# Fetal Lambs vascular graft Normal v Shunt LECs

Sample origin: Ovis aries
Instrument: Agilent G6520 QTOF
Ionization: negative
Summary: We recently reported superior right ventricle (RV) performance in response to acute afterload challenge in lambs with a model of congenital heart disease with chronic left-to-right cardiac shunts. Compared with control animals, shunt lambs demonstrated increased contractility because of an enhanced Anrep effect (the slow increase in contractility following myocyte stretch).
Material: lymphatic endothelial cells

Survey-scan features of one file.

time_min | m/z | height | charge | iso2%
3.06 | 241.217 | 1.0e3 | - | -
3.06 | 250.017 | 8.7e2 | - | -
3.08 | 410.855 | 1.6e3 | - | -
3.08 | 249.150 | 1.0e3 | - | -
3.08 | 794.944 | 9.0e2 | - | -
3.08 | 414.836 | 8.8e2 | - | -
3.10 | 184.961 | 1.0e3 | - | -
3.10 | 1006.029 | 8.2e2 | - | -
3.11 | 138.020 | 1.4e3 | - | -
3.11 | 422.854 | 9.8e2 | - | -
3.11 | 134.875 | 9.0e2 | - | -
3.11 | 253.026 | 9.0e2 | - | -
3.11 | 396.218 | 8.7e2 | - | -
3.13 | 352.848 | 8.8e2 | - | -
3.15 | 286.976 | 1.0e3 | - | -
3.16 | 280.986 | 1.7e3 | - | -
3.16 | 277.206 | 9.8e2 | - | -
3.16 | 546.960 | 9.1e2 | - | -
3.18 | 194.938 | 1.6e3 | - | -
3.18 | 181.000 | 1.2e3 | - | -
3.18 | 252.906 | 1.1e3 | - | -
3.20 | 958.979 | 1.2e3 | - | -
3.20 | 361.011 | 1.1e3 | - | -
3.20 | 173.959 | 1.1e3 | - | -
3.20 | 241.972 | 8.8e2 | - | -
3.20 | 1161.968 | 8.7e2 | - | -
3.21 | 285.099 | 1.5e3 | - | -
3.21 | 177.042 | 9.6e2 | - | -
3.21 | 445.182 | 9.5e2 | - | -
3.23 | 391.014 | 1.6e3 | - | -
3.23 | 269.247 | 9.6e2 | - | -
3.25 | 135.971 | 1.5e3 | - | -
3.25 | 280.981 | 1.3e3 | - | -
3.25 | 420.871 | 9.6e2 | - | -
3.26 | 412.846 | 1.2e3 | - | -
3.26 | 402.976 | 1.0e3 | - | -
3.26 | 232.922 | 9.5e2 | - | -
3.26 | 295.231 | 8.8e2 | - | -
3.30 | 473.262 | 9.0e2 | - | -
3.30 | 246.050 | 8.4e2 | - | -
3.31 | 171.102 | 1.3e3 | - | -
3.31 | 436.869 | 1.2e3 | - | -
3.31 | 544.961 | 1.2e3 | - | -
3.31 | 395.243 | 9.1e2 | - | -
3.33 | 196.876 | 1.3e3 | - | -
3.33 | 351.224 | 1.2e3 | - | -
3.33 | 277.200 | 1.1e3 | - | -
3.33 | 335.224 | 9.4e2 | - | -
3.33 | 484.935 | 8.4e2 | 3 | -
3.35 | 321.210 | 1.4e3 | - | -
3.35 | 165.000 | 1.0e3 | - | -
3.35 | 161.002 | 9.6e2 | - | -
3.36 | 230.985 | 1.4e3 | - | -
3.36 | 89.024 | 9.9e2 | - | -
3.36 | 297.241 | 9.0e2 | - | -
3.38 | 182.964 | 1.7e3 | - | -
3.38 | 252.900 | 1.4e3 | - | -
3.38 | 984.996 | 1.3e3 | - | -
3.38 | 470.885 | 1.1e3 | - | -
3.38 | 223.023 | 9.0e2 | - | -
3.40 | 313.040 | 1.6e3 | - | -
3.40 | 199.168 | 1.6e3 | - | -
3.40 | 337.206 | 1.1e3 | - | -
3.40 | 365.018 | 9.8e2 | - | -
3.41 | 246.045 | 1.1e3 | - | -
3.43 | 412.849 | 1.4e3 | - | -
3.43 | 194.935 | 1.2e3 | - | -
3.43 | 177.039 | 9.3e2 | - | -
3.43 | 220.928 | 8.9e2 | - | -
3.43 | 222.026 | 8.9e2 | - | -
3.43 | 194.988 | 8.6e2 | - | -
3.43 | 381.234 | 8.3e2 | - | -
3.45 | 307.195 | 1.5e3 | - | -
3.45 | 445.197 | 1.3e3 | - | -
3.45 | 249.152 | 1.1e3 | - | -
3.45 | 396.224 | 9.7e2 | - | -
3.45 | 209.005 | 8.3e2 | - | -
3.46 | 186.966 | 1.1e3 | - | -
3.46 | 176.985 | 8.8e2 | - | -
3.46 | 160.916 | 8.2e2 | - | -
3.46 | 396.841 | 8.2e2 | - | -
3.48 | 323.192 | 9.9e2 | - | -
3.50 | 285.102 | 1.4e3 | - | -
3.50 | 388.818 | 8.4e2 | - | -
3.51 | 272.063 | 1.6e3 | - | -
3.53 | 434.881 | 1.2e3 | - | -
3.53 | 361.006 | 1.1e3 | - | -
3.53 | 406.868 | 1.1e3 | - | -
3.53 | 280.996 | 1.0e3 | - | -
3.53 | 414.829 | 9.2e2 | - | -
3.53 | 446.885 | 8.5e2 | - | -
3.53 | 220.923 | 8.5e2 | - | -
3.55 | 254.901 | 1.5e3 | - | -
3.55 | 380.976 | 9.3e2 | - | -
3.55 | 165.005 | 8.9e2 | - | -
3.55 | 418.886 | 8.4e2 | - | -
3.56 | 349.208 | 1.6e3 | - | -
3.56 | 279.165 | 1.4e3 | - | -
3.56 | 130.992 | 1.3e3 | - | -
3.56 | 367.358 | 1.0e3 | - | -
3.56 | 440.857 | 9.2e2 | - | -
3.56 | 424.845 | 8.9e2 | - | -
3.56 | 209.007 | 8.8e2 | - | -
3.58 | 194.935 | 1.3e3 | - | -
3.58 | 381.370 | 1.2e3 | - | -
3.58 | 256.899 | 1.0e3 | - | -
3.58 | 429.126 | 9.9e2 | - | -
3.58 | 309.176 | 9.9e2 | - | -
3.60 | 323.006 | 1.1e3 | - | -
3.60 | 61.988 | 1.0e3 | - | -
3.60 | 181.001 | 9.0e2 | - | -
3.61 | 391.014 | 1.5e3 | - | -
3.61 | 279.161 | 1.5e3 | - | -
3.61 | 241.219 | 1.3e3 | - | -
3.61 | 161.002 | 9.7e2 | - | -
3.61 | 395.386 | 8.6e2 | - | -
3.63 | 202.987 | 1.8e3 | - | -
3.63 | 194.883 | 1.6e3 | - | -
3.63 | 196.879 | 1.1e3 | - | -
3.65 | 353.342 | 1.1e3 | - | -
3.65 | 176.983 | 9.1e2 | - | -
3.66 | 326.189 | 1.7e3 | - | -
3.66 | 426.130 | 1.3e3 | - | -
3.66 | 381.374 | 1.1e3 | - | -
3.66 | 254.084 | 1.0e3 | - | -
3.66 | 277.201 | 1.0e3 | - | -
3.68 | 165.004 | 1.2e3 | - | -
3.68 | 180.861 | 8.6e2 | - | -
3.68 | 249.153 | 8.6e2 | - | -
3.70 | 367.356 | 1.6e3 | 1 | -
3.70 | 295.228 | 1.2e3 | - | -
3.71 | 194.984 | 8.8e2 | - | -
3.73 | 283.064 | 1.2e3 | - | -
3.73 | 174.955 | 9.6e2 | - | -
3.73 | 256.896 | 9.3e2 | - | -
3.75 | 482.938 | 9.1e2 | - | -
3.76 | 444.940 | 9.5e2 | - | -
3.76 | 363.004 | 9.0e2 | - | -
3.78 | 402.978 | 8.4e2 | - | -
3.80 | 101.024 | 1.2e3 | - | -
3.80 | 350.845 | 9.4e2 | - | -
3.80 | 183.008 | 9.3e2 | - | -
3.80 | 303.991 | 8.3e2 | - | -
3.83 | 436.861 | 1.4e3 | - | -
3.85 | 285.100 | 1.7e3 | - | -
3.85 | 202.029 | 1.4e3 | - | -
3.85 | 236.004 | 8.2e2 | - | -
3.86 | 239.065 | 1.7e3 | - | -
3.86 | 243.968 | 1.6e3 | - | -
3.86 | 325.308 | 9.6e2 | - | -
3.88 | 194.933 | 1.3e3 | - | -
3.88 | 312.173 | 1.0e3 | - | -
3.88 | 138.020 | 9.9e2 | - | -
3.90 | 297.152 | 1.8e3 | - | -
3.90 | 396.217 | 1.1e3 | - | -
3.90 | 164.999 | 1.1e3 | - | -
3.90 | 448.887 | 8.6e2 | - | -
3.90 | 1042.031 | 8.4e2 | - | -
3.91 | 194.879 | 1.6e3 | - | -
3.93 | 177.042 | 8.6e2 | - | -
3.95 | 391.015 | 1.5e3 | - | -
3.95 | 438.857 | 1.4e3 | - | -
3.95 | 412.849 | 1.2e3 | - | -
3.95 | 275.167 | 9.8e2 | - | -
3.96 | 361.011 | 1.2e3 | - | -
3.96 | 498.878 | 8.8e2 | - | -
3.96 | 220.926 | 8.5e2 | - | -
3.98 | 252.903 | 1.2e3 | - | -
3.98 | 342.959 | 9.8e2 | - | -
4.00 | 203.020 | 1.8e3 | - | -
4.00 | 202.987 | 1.7e3 | - | -
4.00 | 304.990 | 1.5e3 | - | -
4.00 | 293.192 | 9.8e2 | - | -
4.00 | 414.835 | 9.5e2 | - | -
4.00 | 143.026 | 8.8e2 | - | -
4.01 | 277.205 | 1.1e3 | - | -
4.01 | 253.024 | 8.5e2 | - | -
4.03 | 216.925 | 1.4e3 | - | -
4.03 | 222.027 | 8.6e2 | - | -
4.05 | 605.995 | 1.5e3 | - | -
4.05 | 246.047 | 9.4e2 | - | -
4.06 | 322.164 | 8.4e2 | - | -
4.06 | 241.974 | 8.3e2 | - | -
4.08 | 380.256 | 1.4e3 | - | -
4.08 | 365.016 | 9.4e2 | - | -
4.08 | 457.240 | 8.2e2 | - | -
4.10 | 367.245 | 1.4e3 | - | -
4.10 | 444.945 | 9.0e2 | - | -
4.10 | 380.971 | 8.3e2 | - | -
4.10 | 414.827 | 8.3e2 | - | -
4.11 | 380.253 | 1.8e3 | - | -
4.11 | 780.027 | 1.1e3 | - | -
4.11 | 498.872 | 9.9e2 | - | -
4.11 | 432.901 | 8.6e2 | - | -
4.13 | 365.264 | 1.5e3 | 1 | -
4.13 | 208.071 | 1.4e3 | - | -
4.13 | 165.004 | 1.2e3 | - | -
4.13 | 406.863 | 1.0e3 | - | -
4.13 | 177.043 | 1.0e3 | - | -
4.13 | 220.928 | 8.2e2 | - | -
4.13 | 434.885 | 8.2e2 | - | -
4.15 | 182.966 | 1.6e3 | - | -
4.16 | 196.875 | 1.3e3 | - | -
4.16 | 198.067 | 9.8e2 | - | -
4.16 | 381.247 | 9.3e2 | - | -
4.16 | 794.947 | 9.1e2 | - | -
4.18 | 158.919 | 9.2e2 | - | -
4.20 | 436.869 | 1.0e3 | - | -
4.20 | 354.852 | 9.1e2 | - | -
4.21 | 235.180 | 1.3e3 | - | -
4.23 | 286.272 | 1.1e3 | - | -
4.23 | 230.985 | 1.1e3 | - | -
4.23 | 186.967 | 1.0e3 | - | -
4.25 | 367.249 | 1.2e3 | - | -
4.26 | 855.978 | 1.2e3 | - | -
4.26 | 165.000 | 1.1e3 | - | -
4.26 | 380.978 | 8.6e2 | - | -
4.26 | 220.923 | 8.3e2 | - | -
4.28 | 202.987 | 1.6e3 | - | -
4.28 | 252.903 | 1.6e3 | - | -
4.28 | 323.251 | 1.1e3 | - | -
4.31 | 194.937 | 1.5e3 | - | -
4.33 | 295.229 | 1.4e3 | - | -
4.33 | 293.188 | 1.1e3 | - | -
4.33 | 174.956 | 1.0e3 | - | -
4.33 | 440.851 | 8.5e2 | - | -
4.35 | 223.021 | 9.4e2 | - | -
4.35 | 401.235 | 8.8e2 | - | -
4.35 | 173.960 | 8.6e2 | - | -
4.36 | 286.973 | 9.6e2 | - | -
4.40 | 194.883 | 1.7e3 | - | -
4.40 | 319.230 | 1.4e3 | - | -
4.40 | 427.131 | 1.3e3 | - | -
4.40 | 202.027 | 1.1e3 | - | -
4.40 | 486.944 | 1.0e3 | - | -
4.40 | 194.985 | 9.0e2 | - | -
4.41 | 339.203 | 1.4e3 | - | -
4.43 | 276.952 | 1.3e3 | - | -
4.43 | 256.896 | 9.6e2 | - | -
4.45 | 246.043 | 9.5e2 | - | -
4.46 | 254.898 | 1.8e3 | - | -
4.46 | 192.882 | 1.5e3 | - | -
4.46 | 410.853 | 1.3e3 | - | -
4.46 | 280.989 | 1.3e3 | - | -
4.48 | 304.988 | 1.8e3 | - | -
4.48 | 277.204 | 1.1e3 | - | -
4.48 | 424.839 | 1.1e3 | - | -
4.48 | 161.005 | 8.6e2 | - | -
4.50 | 339.209 | 1.2e3 | - | -
4.50 | 186.965 | 1.0e3 | - | -
4.51 | 706.987 | 1.4e3 | - | -
4.51 | 180.996 | 1.3e3 | - | -
4.51 | 208.070 | 1.3e3 | - | -
4.51 | 436.865 | 1.1e3 | - | -
4.51 | 223.024 | 9.5e2 | - | -
4.51 | 394.842 | 8.4e2 | - | -
4.51 | 116.072 | 8.3e2 | - | -
4.51 | 422.852 | 8.3e2 | - | -
4.51 | 396.843 | 8.2e2 | - | -
4.53 | 337.234 | 1.3e3 | - | -
4.53 | 444.939 | 8.8e2 | - | -
4.55 | 194.988 | 8.4e2 | - | -
4.56 | 295.225 | 1.6e3 | - | -
4.56 | 203.018 | 1.2e3 | - | -
4.56 | 218.928 | 1.0e3 | - | -
4.56 | 220.925 | 1.0e3 | - | -
4.56 | 807.995 | 9.1e2 | - | -
4.58 | 216.922 | 1.1e3 | - | -
4.58 | 1176.234 | 1.0e3 | - | -
4.58 | 196.879 | 9.9e2 | - | -
4.58 | 418.883 | 8.4e2 | - | -
4.60 | 278.943 | 1.3e3 | - | -
4.60 | 156.950 | 9.2e2 | - | -
4.60 | 185.151 | 8.6e2 | - | -
4.61 | 164.998 | 1.1e3 | - | -
4.65 | 396.219 | 1.0e3 | - | -
4.65 | 402.975 | 9.3e2 | - | -
4.65 | 352.849 | 8.6e2 | - | -
4.65 | 134.875 | 8.5e2 | - | -
4.66 | 424.843 | 1.0e3 | - | -
4.66 | 256.900 | 9.5e2 | - | -
4.66 | 365.022 | 9.0e2 | - | -
4.70 | 445.189 | 1.1e3 | - | -
4.71 | 285.100 | 1.6e3 | - | -
4.71 | 408.860 | 1.3e3 | 1 | -
4.71 | 994.030 | 1.1e3 | - | -
4.75 | 361.011 | 1.1e3 | - | -
4.75 | 136.871 | 9.6e2 | - | -
4.75 | 241.972 | 8.6e2 | - | -
4.75 | 482.940 | 8.4e2 | - | -
4.76 | 239.129 | 9.7e2 | - | -
4.78 | 323.012 | 1.3e3 | - | -
4.78 | 406.863 | 1.1e3 | - | -
4.80 | 203.001 | 1.4e3 | - | -
4.80 | 436.860 | 1.3e3 | - | -
4.80 | 152.037 | 1.1e3 | - | -
4.80 | 484.943 | 8.9e2 | - | -
4.80 | 470.899 | 8.3e2 | - | -
4.81 | 249.977 | 1.1e3 | - | -
4.81 | 434.878 | 9.5e2 | - | -
4.81 | 440.855 | 9.4e2 | - | -
4.81 | 363.013 | 8.2e2 | - | -
4.83 | 544.964 | 9.3e2 | - | -
4.83 | 317.246 | 9.1e2 | - | -
4.85 | 209.066 | 1.0e3 | - | -
4.85 | 894.940 | 8.4e2 | - | -
4.86 | 315.234 | 1.1e3 | - | -
4.86 | 174.953 | 9.0e2 | - | -
4.86 | 187.096 | 8.3e2 | - | -
4.88 | 420.866 | 9.2e2 | - | -
4.88 | 409.207 | 8.9e2 | - | -
4.88 | 1032.985 | 8.7e2 | - | -
4.88 | 262.931 | 8.5e2 | - | -
4.90 | 410.853 | 1.5e3 | - | -
4.90 | 232.925 | 1.4e3 | - | -
4.90 | 445.195 | 1.0e3 | - | -
4.90 | 241.973 | 9.2e2 | - | -
4.90 | 188.943 | 9.0e2 | - | -
4.91 | 130.992 | 1.7e3 | - | -
4.91 | 286.976 | 1.0e3 | - | -
4.91 | 365.018 | 9.6e2 | - | -
4.91 | 239.127 | 9.2e2 | - | -
4.91 | 209.005 | 8.7e2 | - | -
4.93 | 216.924 | 1.3e3 | - | -
4.93 | 968.995 | 1.1e3 | - | -
4.93 | 330.980 | 1.1e3 | - | -
4.93 | 361.011 | 1.0e3 | - | -
4.95 | 182.963 | 1.7e3 | - | -
4.95 | 201.113 | 1.4e3 | - | -
4.96 | 480.963 | 9.4e2 | - | -
4.98 | 180.999 | 1.5e3 | - | -
4.98 | 186.967 | 1.4e3 | - | -
4.98 | 293.187 | 9.8e2 | - | -
4.98 | 894.949 | 9.5e2 | - | -
4.98 | 844.953 | 8.4e2 | - | -
5.00 | 202.031 | 1.2e3 | - | -
5.00 | 544.956 | 9.9e2 | - | -
5.01 | 177.041 | 1.2e3 | - | -
5.01 | 315.227 | 1.1e3 | - | -
5.01 | 170.832 | 1.1e3 | - | -
5.01 | 257.139 | 8.3e2 | - | -
5.05 | 230.985 | 1.6e3 | - | -
5.05 | 235.180 | 1.2e3 | - | -
5.06 | 438.856 | 1.4e3 | - | -
5.06 | 277.191 | 1.3e3 | - | -
5.08 | 280.989 | 1.4e3 | - | -
5.08 | 203.017 | 1.3e3 | - | -
5.08 | 396.215 | 9.3e2 | - | -
5.11 | 293.181 | 1.2e3 | - | -
5.11 | 161.003 | 1.1e3 | - | -
5.13 | 285.099 | 1.6e3 | - | -
5.13 | 395.192 | 9.0e2 | - | -
5.13 | 342.959 | 8.8e2 | - | -
5.15 | 250.020 | 9.4e2 | - | -
5.15 | 426.830 | 8.9e2 | - | -
5.15 | 134.975 | 8.5e2 | - | -
5.16 | 410.852 | 1.5e3 | - | -
5.16 | 218.926 | 1.3e3 | - | -
5.16 | 252.901 | 1.3e3 | - | -
5.18 | 194.937 | 1.8e3 | - | -
5.18 | 254.899 | 1.6e3 | - | -
5.18 | 171.102 | 1.1e3 | - | -
5.18 | 174.956 | 9.8e2 | - | -
5.18 | 173.959 | 8.6e2 | - | -
5.20 | 295.225 | 1.2e3 | - | -
5.20 | 196.877 | 1.1e3 | - | -
5.20 | 422.846 | 9.7e2 | - | -
5.20 | 396.838 | 9.0e2 | - | -
5.20 | 351.228 | 8.6e2 | - | -
5.21 | 249.975 | 1.4e3 | - | -
5.21 | 297.177 | 1.1e3 | - | -
5.21 | 183.002 | 1.0e3 | - | -
5.23 | 293.185 | 1.0e3 | - | -
5.23 | 395.195 | 9.8e2 | - | -
5.25 | 180.998 | 1.1e3 | - | -
5.25 | 426.836 | 8.2e2 | - | -
5.26 | 201.112 | 1.5e3 | - | -
5.26 | 249.152 | 8.6e2 | - | -
5.26 | 486.939 | 8.6e2 | - | -
5.28 | 984.994 | 1.1e3 | - | -
5.28 | 134.875 | 9.0e2 | - | -
5.28 | 255.025 | 9.0e2 | - | -
5.30 | 247.057 | 1.3e3 | - | -
5.30 | 269.246 | 1.1e3 | - | -
5.31 | 202.029 | 1.0e3 | - | -
5.33 | 165.001 | 1.3e3 | - | -
5.35 | 544.963 | 9.5e2 | - | -
5.35 | 176.984 | 9.5e2 | - | -
5.35 | 434.877 | 9.1e2 | - | -
5.36 | 241.216 | 1.4e3 | - | -
5.38 | 194.985 | 9.5e2 | - | -
5.38 | 252.907 | 9.4e2 | - | -
5.38 | 174.956 | 8.7e2 | - | -
5.40 | 438.850 | 1.0e3 | - | -
5.40 | 172.829 | 1.0e3 | - | -
5.40 | 286.974 | 9.3e2 | - | -
5.41 | 280.985 | 1.3e3 | - | -
5.41 | 440.848 | 9.1e2 | - | -
5.45 | 278.944 | 1.2e3 | - | -
5.45 | 258.916 | 9.4e2 | - | -
